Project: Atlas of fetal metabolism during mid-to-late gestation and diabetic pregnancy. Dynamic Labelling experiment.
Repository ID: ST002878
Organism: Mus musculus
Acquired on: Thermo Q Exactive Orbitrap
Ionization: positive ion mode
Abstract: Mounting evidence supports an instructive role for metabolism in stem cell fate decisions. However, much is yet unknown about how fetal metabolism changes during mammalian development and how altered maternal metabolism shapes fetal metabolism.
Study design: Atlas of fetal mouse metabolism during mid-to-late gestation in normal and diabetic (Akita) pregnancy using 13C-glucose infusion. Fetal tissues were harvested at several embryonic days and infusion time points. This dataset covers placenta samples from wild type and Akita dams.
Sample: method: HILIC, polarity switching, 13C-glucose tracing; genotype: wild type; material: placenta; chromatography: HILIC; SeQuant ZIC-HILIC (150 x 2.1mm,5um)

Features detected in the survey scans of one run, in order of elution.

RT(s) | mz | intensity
749 | 149.026 | 4.2e3
752 | 212.105 | 4.0e4
752 | 112.076 | 1.1e4
752 | 313.982 | 5.9e3
752 | 188.128 | 5.7e3
752 | 197.153 | 5.6e3
752 | 102.128 | 5.3e3
752 | 280.935 | 5.3e3
752 | 131.081 | 5.2e3
752 | 152.070 | 4.9e3
752 | 209.060 | 4.8e3
752 | 140.107 | 4.7e3
752 | 138.066 | 4.5e3
752 | 113.119 | 4.4e3
752 | 277.179 | 4.2e3
752 | 313.933 | 3.6e3
755 | 304.065 | 9.8e4
755 | 555.145 | 7.7e4
755 | 366.040 | 7.5e4
755 | 360.032 | 7.1e4
755 | 286.055 | 3.8e4
755 | 258.060 | 2.7e4
755 | 388.021 | 2.4e4
755 | 194.045 | 1.2e4
755 | 180.101 | 7.3e3
755 | 395.919 | 5.2e3
755 | 189.159 | 3.7e3
759 | 400.221 | 3.6e4
759 | 240.170 | 4.8e3
759 | 220.182 | 4.5e3
759 | 261.159 | 4.4e3
759 | 168.102 | 3.9e3
759 | 130.123 | 3.9e3
759 | 302.916 | 3.9e3
762 | 144.113 | 1.1e5
762 | 190.131 | 6.6e4
762 | 172.108 | 3.1e4
762 | 211.116 | 2.7e4
762 | 126.103 | 1.4e4
762 | 233.098 | 5.6e3
